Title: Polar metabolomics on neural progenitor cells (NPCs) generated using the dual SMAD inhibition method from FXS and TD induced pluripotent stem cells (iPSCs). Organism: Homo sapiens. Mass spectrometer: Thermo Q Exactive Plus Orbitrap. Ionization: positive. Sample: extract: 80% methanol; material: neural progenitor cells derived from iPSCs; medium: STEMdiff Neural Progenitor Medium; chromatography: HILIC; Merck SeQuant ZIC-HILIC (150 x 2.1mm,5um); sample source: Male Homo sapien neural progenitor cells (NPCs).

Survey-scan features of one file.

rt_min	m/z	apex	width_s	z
15.71	157.170	3.6e4	16	-
15.71	181.097	3.4e4	19	-
15.71	165.102	3.4e4	20	-
15.71	137.096	3.3e4	10	-
15.74	257.968	5.4e4	105	-
15.74	115.050	4.3e4	26	-
15.74	135.067	4.3e4	10	-
15.74	199.097	4.0e4	27	-
15.74	198.124	4.0e4	25	-
15.76	160.181	4.6e4	97	-
15.76	151.112	4.4e4	30	-
15.76	438.841	4.3e4	7	-
15.76	97.085	4.2e4	49	-
15.76	78.956	4.2e4	27	-
15.76	139.098	3.4e4	13	-
15.79	311.945	6.1e4	117	-
15.79	142.098	4.8e4	30	-
15.79	142.142	3.9e4	38	-
15.79	75.094	3.6e4	26	-
15.81	173.129	4.7e4	59	-
15.81	225.148	3.8e4	43	-
15.81	212.106	3.5e4	9	-
15.83	186.008	4.1e4	66	-
15.86	236.149	4.4e4	25	-
15.86	389.345	3.8e4	7	-
15.86	157.086	3.2e4	13	-
15.88	220.118	4.0e4	12	-
15.88	183.138	3.5e4	13	-
15.91	137.096	4.0e4	9	-
15.91	155.982	3.1e4	20	-
15.95	209.117	3.6e4	6	-
15.98	159.100	3.3e4	7	-
16.00	123.092	4.5e4	38	-
16.00	193.108	3.9e4	29	-
16.00	253.216	3.6e4	10	-
16.03	223.154	4.3e4	38	-
16.03	197.129	4.1e4	42	-
16.03	199.097	3.8e4	7	-
16.05	237.112	4.2e4	12	-
16.05	123.060	3.3e4	10	-
